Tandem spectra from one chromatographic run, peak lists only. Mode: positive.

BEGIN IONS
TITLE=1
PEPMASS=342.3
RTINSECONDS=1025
159.1 100
342.3 78
172.0 32
130.2 27
158.1 24
55.8 16
186.0 15
199.9 14
171.0 11
120.3 11
165.1 9
57.8 9
173.0 8
211.9 8
END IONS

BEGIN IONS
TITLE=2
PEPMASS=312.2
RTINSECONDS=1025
312.2 100
57.8 19
172.1 10
312.1 8
61.8 6
129.2 5
81.6 5
215.0 5
312.2 4
95.5 4
187.8 4
149.1 4
153.1 4
172.0 4
END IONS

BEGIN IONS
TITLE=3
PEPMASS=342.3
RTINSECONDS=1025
342.3 100
159.1 75
158.1 34
172.0 23
186.0 20
130.2 18
171.0 17
186.9 14
55.8 11
324.2 9
162.0 9
173.0 8
91.5 7
137.1 6
END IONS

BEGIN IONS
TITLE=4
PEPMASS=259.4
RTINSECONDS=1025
137.1 100
119.2 78
175.0 62
130.2 35
146.1 32
57.7 25
154.9 24
77.6 21
103.3 19
104.4 19
158.0 13
185.9 13
147.1 12
78.6 11
END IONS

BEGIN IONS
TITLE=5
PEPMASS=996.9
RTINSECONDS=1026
504.1 100
339.3 28
505.1 27
57.8 14
460.4 13
122.3 12
83.6 11
526.4 10
237.8 10
580.2 10
243.7 9
443.7 9
125.1 9
265.0 9
END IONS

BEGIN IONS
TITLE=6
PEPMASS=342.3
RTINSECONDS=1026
342.3 100
159.1 34
172.0 26
158.1 12
186.0 10
187.9 7
324.2 7
130.2 6
162.0 6
175.0 6
55.8 6
243.9 5
197.9 4
199.9 3
END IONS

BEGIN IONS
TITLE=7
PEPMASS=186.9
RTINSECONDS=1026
186.9 100
77.6 12
89.5 6
157.1 6
120.3 5
116.3 4
117.3 4
117.3 4
65.7 3
101.4 3
134.2 3
176.5 3
142.2 3
154.1 3
END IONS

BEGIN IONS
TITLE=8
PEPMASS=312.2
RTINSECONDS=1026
312.2 100
172.1 13
172.0 11
146.1 7
71.7 6
312.2 5
57.8 5
135.2 5
312.1 4
91.5 4
177.0 3
91.5 3
131.2 3
197.9 3
END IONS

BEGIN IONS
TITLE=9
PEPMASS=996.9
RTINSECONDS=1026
504.1 100
460.4 22
505.1 22
464.4 18
526.4 14
194.8 14
69.7 12
433.6 10
125.1 9
442.2 8
79.6 8
504.1 7
123.3 7
528.4 7
END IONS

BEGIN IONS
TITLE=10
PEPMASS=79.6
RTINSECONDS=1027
64.7 100
79.6 55
61.8 22
63.7 14
END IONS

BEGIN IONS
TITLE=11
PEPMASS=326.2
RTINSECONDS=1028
172.0 100
326.2 61
159.1 28
173.0 14
145.1 8
91.5 7
130.2 6
326.3 5
99.4 4
144.2 3
85.6 3
115.3 3
END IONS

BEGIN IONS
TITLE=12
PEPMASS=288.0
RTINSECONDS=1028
288.0 100
146.1 58
187.9 41
175.0 28
186.9 21
147.1 19
91.5 18
227.0 17
94.5 14
139.1 13
185.9 13
174.0 11
187.9 11
119.3 9
END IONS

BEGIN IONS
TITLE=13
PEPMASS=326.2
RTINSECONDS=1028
326.2 100
172.0 72
159.1 19
173.0 11
99.4 5
183.9 4
130.2 3
185.9 3
145.1 3
160.0 2
END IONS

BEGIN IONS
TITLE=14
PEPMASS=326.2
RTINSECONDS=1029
326.2 100
172.0 92
159.1 24
173.0 11
145.1 4
160.1 3
185.9 3
END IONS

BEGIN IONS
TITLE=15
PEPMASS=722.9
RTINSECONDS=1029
578.6 100
579.6 48
55.8 36
81.6 21
83.6 19
580.6 18
69.7 15
79.6 12
371.4 11
97.5 10
121.3 10
67.7 9
107.4 8
95.5 8
END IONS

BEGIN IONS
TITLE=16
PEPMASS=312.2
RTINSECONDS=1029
312.2 100
91.5 16
131.2 14
101.4 12
312.1 11
96.5 11
160.1 10
172.1 10
175.0 8
291.5 8
312.2 8
190.8 7
149.0 6
121.1 4
END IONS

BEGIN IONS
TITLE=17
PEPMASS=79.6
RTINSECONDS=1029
64.7 100
79.6 26
61.2 14
49.8 13
63.7 11
61.8 4
END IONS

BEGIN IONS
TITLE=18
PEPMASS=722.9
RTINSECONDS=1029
578.6 100
579.6 34
95.5 15
69.7 10
83.6 10
580.6 7
55.8 7
67.7 7
97.5 6
265.0 5
107.4 5
121.3 5
280.0 5
93.5 4
END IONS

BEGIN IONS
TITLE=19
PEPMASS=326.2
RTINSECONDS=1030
326.2 100
172.0 66
159.1 19
173.0 7
130.2 4
145.1 3
160.1 3
186.0 2
120.3 2
END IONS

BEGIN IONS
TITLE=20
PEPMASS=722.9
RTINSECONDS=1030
578.6 100
579.6 28
55.8 27
69.7 23
95.5 20
93.5 12
237.0 12
81.6 10
109.4 9
97.5 8
580.6 8
67.7 8
83.6 8
280.0 7
END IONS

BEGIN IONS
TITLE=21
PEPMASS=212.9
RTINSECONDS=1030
212.9 100
169.0 58
170.0 36
197.9 21
141.1 10
178.9 9
84.6 9
144.2 9
156.2 9
87.5 8
142.1 7
115.3 6
100.3 6
206.9 4
END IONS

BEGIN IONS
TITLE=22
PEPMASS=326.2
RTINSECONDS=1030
326.2 100
172.0 67
159.1 18
173.0 9
145.1 3
130.2 3
199.9 2
185.9 2
END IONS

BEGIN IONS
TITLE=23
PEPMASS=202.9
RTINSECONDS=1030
184.9 100
157.1 18
202.9 17
129.2 11
77.6 11
118.3 10
140.2 10
102.4 9
145.1 8
82.6 7
131.2 6
97.4 6
147.2 5
202.9 5
END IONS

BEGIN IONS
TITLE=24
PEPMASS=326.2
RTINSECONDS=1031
326.2 100
172.0 78
159.1 20
173.0 7
130.2 4
145.1 3
END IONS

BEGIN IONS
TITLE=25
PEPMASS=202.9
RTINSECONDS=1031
184.9 100
202.9 32
185.9 28
105.4 16
103.4 16
183.9 13
78.6 12
147.1 11
90.5 10
82.6 9
85.5 8
140.2 5
END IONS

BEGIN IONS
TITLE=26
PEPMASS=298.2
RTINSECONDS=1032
298.2 100
74.7 28
183.9 16
298.0 16
46.9 15
159.1 15
75.7 11
97.5 10
57.8 10
172.0 9
137.1 8
264.8 8
144.2 8
71.7 8
END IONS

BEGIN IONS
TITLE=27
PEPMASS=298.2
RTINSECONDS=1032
298.2 100
74.7 21
159.1 9
233.9 7
56.8 6
123.3 6
72.7 6
158.0 6
130.2 5
187.9 5
70.7 4
55.8 4
298.0 4
235.9 4
END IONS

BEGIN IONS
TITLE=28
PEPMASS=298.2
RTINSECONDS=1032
298.2 100
74.7 28
298.0 15
159.1 9
113.4 5
55.8 5
121.3 4
231.8 4
280.8 4
46.9 3
70.7 3
125.3 3
163.1 3
234.6 3
END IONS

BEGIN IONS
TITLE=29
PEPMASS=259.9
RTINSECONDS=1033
146.1 100
259.9 92
147.1 50
175.0 36
117.3 15
119.2 11
132.2 10
93.5 9
137.1 9
187.9 9
120.3 9
200.7 9
161.0 8
174.0 7
END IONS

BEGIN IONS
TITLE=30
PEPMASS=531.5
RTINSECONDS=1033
531.5 100
166.0 12
108.4 12
109.4 11
89.6 11
328.2 10
359.3 10
179.9 10
192.8 9
278.9 8
283.0 8
309.1 8
516.9 8
136.2 8
END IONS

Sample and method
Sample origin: Pseudomonas aeruginosa
Mass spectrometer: timsTOF Pro
Study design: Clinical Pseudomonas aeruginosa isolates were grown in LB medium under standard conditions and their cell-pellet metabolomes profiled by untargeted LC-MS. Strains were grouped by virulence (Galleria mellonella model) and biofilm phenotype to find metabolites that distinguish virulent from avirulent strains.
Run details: method: reversed-phase C18 LC-MS, ESI positive, timsTOF Pro; extract: methanol; strain: isolate MHH16050; material: bacterial cell pellet; time: grown to OD600 about 2; medium: LB medium
Dataset: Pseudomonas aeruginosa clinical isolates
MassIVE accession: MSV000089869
